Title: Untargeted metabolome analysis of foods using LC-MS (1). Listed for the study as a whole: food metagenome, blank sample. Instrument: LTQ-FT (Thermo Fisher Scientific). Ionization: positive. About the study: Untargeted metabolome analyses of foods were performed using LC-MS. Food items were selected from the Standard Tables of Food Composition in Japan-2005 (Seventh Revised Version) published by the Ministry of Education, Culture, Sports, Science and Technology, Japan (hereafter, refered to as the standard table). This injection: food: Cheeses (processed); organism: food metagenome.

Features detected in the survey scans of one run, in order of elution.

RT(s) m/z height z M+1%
2152 562.070 2.6e5 - -
2152 370.198 2.6e5 3 65
2152 560.319 2.6e5 - -
2152 561.193 2.5e5 - -
2152 747.085 2.5e5 - -
2152 748.639 2.4e5 - -
2152 598.356 2.4e5 2 43
2152 1127.631 2.3e5 - -
2154 564.286 9.4e5 2 35
2154 962.240 3.6e5 - -
2154 690.517 3.5e5 - -
2154 1120.604 2.9e5 - -
2154 959.672 2.9e5 - -
2154 823.435 2.9e5 2 76
2154 789.155 2.7e5 - -
2154 1124.107 2.6e5 - -
2154 1122.353 2.3e5 - -
2156 263.139 1.3e6 - -
2158 842.932 4.9e5 2 65
2158 562.289 2.9e5 3 88
2159 605.843 2.5e5 2 44
2161 525.271 4.8e5 1 30
2162 592.309 2.6e5 2 58
2163 559.272 5.5e5 1 22
2163 416.750 3.9e5 2 46
2163 832.494 2.4e5 1 47
2165 488.272 5.2e5 1 21
2165 814.055 3.3e5 3 117
2165 470.334 2.9e5 1 24
2166 604.290 1.4e6 2 45
2168 563.817 3.1e5 2 75
2168 1156.550 2.8e5 1 50
2168 689.394 2.7e5 3 115
2169 564.068 3.8e5 - -
2170 940.474 1.1e6 1 41
2170 785.043 4.4e5 3 119
2170 552.814 2.9e5 2 38
2173 527.287 6.9e5 2 38
2173 266.158 6.2e5 - -
2173 436.229 4.8e5 2 45
2175 1056.612 3.2e5 1 52
2175 528.290 2.8e5 2 58
2176 620.821 2.8e5 2 56
2178 577.001 2.6e5 3 104
2179 554.270 4.4e5 2 43
2179 450.761 2.7e5 2 29
2179 904.453 2.6e5 1 44
2179 668.886 2.3e5 2 77
2181 642.826 7.1e5 2 51
2181 546.260 5.4e5 1 27
2181 530.306 3.8e5 - -
2181 1149.030 2.3e5 1 31
2181 574.750 2.3e5 2 47
2182 600.680 1.4e6 3 93
2182 450.762 7.8e5 2 36
2182 451.013 7.0e5 - -
2182 823.422 5.6e5 1 37
2184 900.519 3.3e5 2 109
2184 469.741 2.6e5 2 35
2185 559.273 5.1e5 1 24
2185 657.355 3.3e5 2 73
2185 613.809 2.8e5 - -
2187 467.274 1.2e6 2 31
2187 511.045 7.7e5 - -
2187 933.544 5.8e5 1 50
2187 846.380 4.1e5 2 86
2187 679.778 2.9e5 - -
2187 564.588 2.8e5 3 64
2187 849.722 2.5e5 2 52
2187 1193.671 2.3e5 1 35
2189 680.390 1.4e6 3 121
2189 945.870 1.3e6 3 207
2189 568.726 1.3e6 - -
2189 1020.084 4.4e5 2 108
2189 473.772 4.1e5 - -
2189 473.605 3.8e5 3 55
2189 555.246 3.5e5 1 32
2189 641.873 3.3e5 2 62
2189 849.471 2.6e5 2 61
2190 511.296 4.4e5 - -
2190 568.110 3.2e5 - -
2190 1193.337 2.5e5 1 52
2192 461.600 4.2e5 - -
2192 542.278 4.1e5 2 58
2194 554.119 1.3e6 - -
2194 921.859 8.7e5 3 192
2194 613.798 3.2e5 - -
2194 887.433 2.8e5 1 37
2195 511.521 5.0e5 - -
2195 554.320 4.9e5 - -
2195 511.271 4.8e5 2 68
2195 681.359 4.2e5 3 114
2195 877.245 2.3e5 2 83
2197 547.773 2.3e5 2 52
2198 857.922 4.4e5 2 81
2198 690.488 3.0e5 - -
2198 613.768 2.9e5 - -
2200 502.288 8.0e5 1 22
2200 499.264 3.6e5 2 49
2200 690.503 3.2e5 - -
2201 756.319 9.5e5 1 26
2201 435.225 9.0e5 - -
2202 725.040 9.7e5 3 138
2202 804.920 4.6e5 2 79
2202 690.515 3.0e5 - -
2202 613.794 2.9e5 - -
2202 504.304 2.8e5 1 29
2204 544.031 1.4e6 2 71
2204 811.879 3.8e5 2 78
2204 434.203 3.0e5 2 77
2205 1126.562 5.3e5 1 46
2205 544.783 4.8e5 - -
2206 978.493 1.1e6 1 61
2206 613.779 3.3e5 - -
2206 562.041 2.5e5 2 54
2206 789.137 2.5e5 - -
2206 1087.057 2.3e5 2 145
2208 725.030 4.1e5 - -
2208 245.186 3.2e5 - -
2208 434.706 2.7e5 - -
2208 561.790 2.7e5 2 64
2209 867.940 4.0e5 1 14
2209 742.349 2.9e5 - -
2211 434.716 5.8e5 - -
2211 896.524 5.7e5 1 36
2211 544.759 5.1e5 2 47
2211 435.726 3.6e5 - -
2211 690.486 3.4e5 - -
2211 612.308 3.2e5 2 59
2211 613.770 3.1e5 - -
2212 448.764 8.1e5 2 34
2212 544.031 3.1e5 - -
2212 522.833 2.9e5 2 56
2212 713.829 2.5e5 2 66
2214 900.420 9.6e5 2 80
2214 713.839 5.3e5 2 80
2214 913.467 3.0e5 1 35
2214 348.890 2.6e5 3 45
2215 784.412 7.0e5 2 75
2215 628.305 2.7e5 2 52
2215 1255.604 2.6e5 - -
2216 861.941 8.0e5 2 75
2216 1018.499 2.8e5 1 51
2216 764.861 2.7e5 - -
2216 764.611 2.7e5 2 60
2216 812.420 2.3e5 1 30
2216 701.338 2.2e5 1 42
2218 560.239 2.7e5 - -
2220 877.960 3.2e5 2 115
2220 458.606 2.3e5 - -
2221 585.642 7.6e5 3 87
2222 573.351 5.2e5 3 91
2222 521.283 3.5e5 2 49
2222 613.334 2.8e5 2 76
2222 405.730 2.3e5 - -
2224 458.272 6.3e5 3 54
2224 686.905 3.0e5 2 76
2224 659.608 2.5e5 2 41
2224 409.224 2.3e5 3 73
2224 659.357 2.3e5 2 89
2225 761.359 8.4e5 1 29
2225 686.374 6.9e5 1 29
2225 625.838 3.9e5 - -
2225 430.265 2.6e5 - -
2225 430.516 2.5e5 - -
2227 571.305 2.4e5 2 44
2227 927.482 2.2e5 - -
2230 1052.557 4.4e5 2 106
2231 650.316 5.9e5 1 28
2233 826.434 6.3e5 1 36
2233 255.645 2.5e5 2 28
2233 690.514 2.4e5 - -
2233 385.168 2.4e5 2 32
2234 769.330 5.3e5 1 40
2234 1415.715 4.4e5 1 72
2234 374.223 4.2e5 - -
2234 235.132 3.5e5 2 36
2237 685.834 5.3e5 2 78
2237 613.792 2.6e5 - -
2237 561.245 2.4e5 - -
2238 708.358 3.0e5 1 22
2240 374.224 1.0e6 2 41
2240 341.218 6.3e5 - -
2240 457.558 4.7e5 3 65
2241 747.442 9.8e5 1 34
2244 766.448 6.7e5 1 34
2244 690.504 2.5e5 - -
2244 488.933 2.4e5 - -
2245 948.447 2.6e5 2 77
2245 687.332 2.3e5 1 51
2247 714.419 3.6e5 2 84
2248 603.818 1.1e6 2 55
2248 668.803 4.2e5 1 28
2248 476.614 3.1e5 3 53
2248 665.326 2.7e5 1 35
2248 1011.025 2.2e5 2 144
2250 668.813 1.1e6 2 56
2250 813.437 2.4e5 1 35
2251 718.421 3.5e5 2 89
2251 900.947 2.6e5 2 86
